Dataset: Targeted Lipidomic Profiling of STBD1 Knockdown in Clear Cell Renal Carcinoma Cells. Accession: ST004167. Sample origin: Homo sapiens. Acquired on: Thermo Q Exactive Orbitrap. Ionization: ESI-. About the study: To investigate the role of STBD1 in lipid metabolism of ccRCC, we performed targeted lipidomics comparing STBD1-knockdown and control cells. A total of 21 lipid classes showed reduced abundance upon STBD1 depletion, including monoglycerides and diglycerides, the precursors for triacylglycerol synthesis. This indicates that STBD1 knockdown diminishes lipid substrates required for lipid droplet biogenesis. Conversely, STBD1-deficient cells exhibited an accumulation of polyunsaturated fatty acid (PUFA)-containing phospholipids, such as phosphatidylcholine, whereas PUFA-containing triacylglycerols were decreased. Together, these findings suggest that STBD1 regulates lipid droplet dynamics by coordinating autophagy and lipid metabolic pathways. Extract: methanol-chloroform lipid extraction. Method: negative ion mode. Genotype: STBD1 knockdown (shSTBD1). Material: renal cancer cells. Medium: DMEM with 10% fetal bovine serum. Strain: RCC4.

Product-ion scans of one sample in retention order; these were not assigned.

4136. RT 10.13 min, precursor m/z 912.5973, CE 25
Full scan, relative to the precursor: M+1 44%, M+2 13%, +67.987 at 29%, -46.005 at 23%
strong (>30%): 112.9843
medium (5-30%): 357.2798 776.5565
weak (<5%): 146.9226 174.2198 260.7398 297.8156 331.2631 440.4357 455.8387 501.2527 768.6132 882.1343 892.5386

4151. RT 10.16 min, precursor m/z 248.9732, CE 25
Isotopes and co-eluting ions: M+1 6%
strong (>30%): 248.9731
weak (<5%): 112.9841

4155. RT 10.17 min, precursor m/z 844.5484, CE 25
strong (>30%): 281.2485 295.2642 357.2801 784.5856
medium (5-30%): 267.2331 520.3397 776.5609
weak (<5%): 112.9844 168.0427 224.0694 309.2795 327.2341 331.2634 418.2702 436.2830

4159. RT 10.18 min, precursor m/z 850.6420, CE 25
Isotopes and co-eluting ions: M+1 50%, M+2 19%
strong (>30%): 89.0227 101.0230 104.9521 642.5865 804.6342
medium (5-30%): 102.9552 113.0228 119.0337 317.0556 445.3789 529.4976

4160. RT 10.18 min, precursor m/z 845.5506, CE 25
strong (>30%): 281.2486 282.2519 295.2643 296.2681 357.2798 358.2835 777.5630 785.5882
medium (5-30%): 112.9841 168.0418 267.2319 268.2356 327.2317 328.2366 437.2830 581.1128
weak (<5%): 123.0392 254.1888 255.2333 309.2807 420.3431 424.3081 425.2534 520.3374 581.0244 639.7658 769.4386 816.4510

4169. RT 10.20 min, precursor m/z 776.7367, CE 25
strong (>30%): 357.2800
medium (5-30%): 283.2430 327.2330 436.2831 466.3299
weak (<5%): 140.0109 313.2906 331.2643 418.2732 448.3187

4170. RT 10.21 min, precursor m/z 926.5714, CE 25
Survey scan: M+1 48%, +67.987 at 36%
strong (>30%): 112.9844
medium (5-30%): 180.9724
weak (<5%): 390.7087 778.9805

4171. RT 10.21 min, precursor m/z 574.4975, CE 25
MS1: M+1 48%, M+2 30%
strong (>30%): 97.4766 117.5172 279.3978 283.1077 320.6984 527.4323

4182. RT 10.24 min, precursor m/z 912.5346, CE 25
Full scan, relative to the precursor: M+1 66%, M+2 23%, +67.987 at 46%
strong (>30%): 112.9842 327.2329 357.2796 776.5621
medium (5-30%): 158.9037 283.2424 466.3293 581.0859 581.1631 771.8281 815.6696 844.5291

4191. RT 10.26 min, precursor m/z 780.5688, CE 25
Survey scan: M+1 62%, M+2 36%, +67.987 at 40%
strong (>30%): 255.2323 281.2485 303.2333 730.5743
medium (5-30%): 193.9863 297.2813 466.3320
weak (<5%): 223.0918 252.2970 259.0482

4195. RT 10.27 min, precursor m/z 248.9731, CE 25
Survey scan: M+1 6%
strong (>30%): 248.9731
weak (<5%): 248.9193 249.0158 249.0265

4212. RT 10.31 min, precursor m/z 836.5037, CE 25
strong (>30%): 281.2486 283.2646 305.2486 700.5286 768.5521
medium (5-30%): 255.2330 436.2863 480.3100
weak (<5%): 112.9843 140.0110 281.2798 307.2632 418.2750 462.3016 624.0641 700.6488
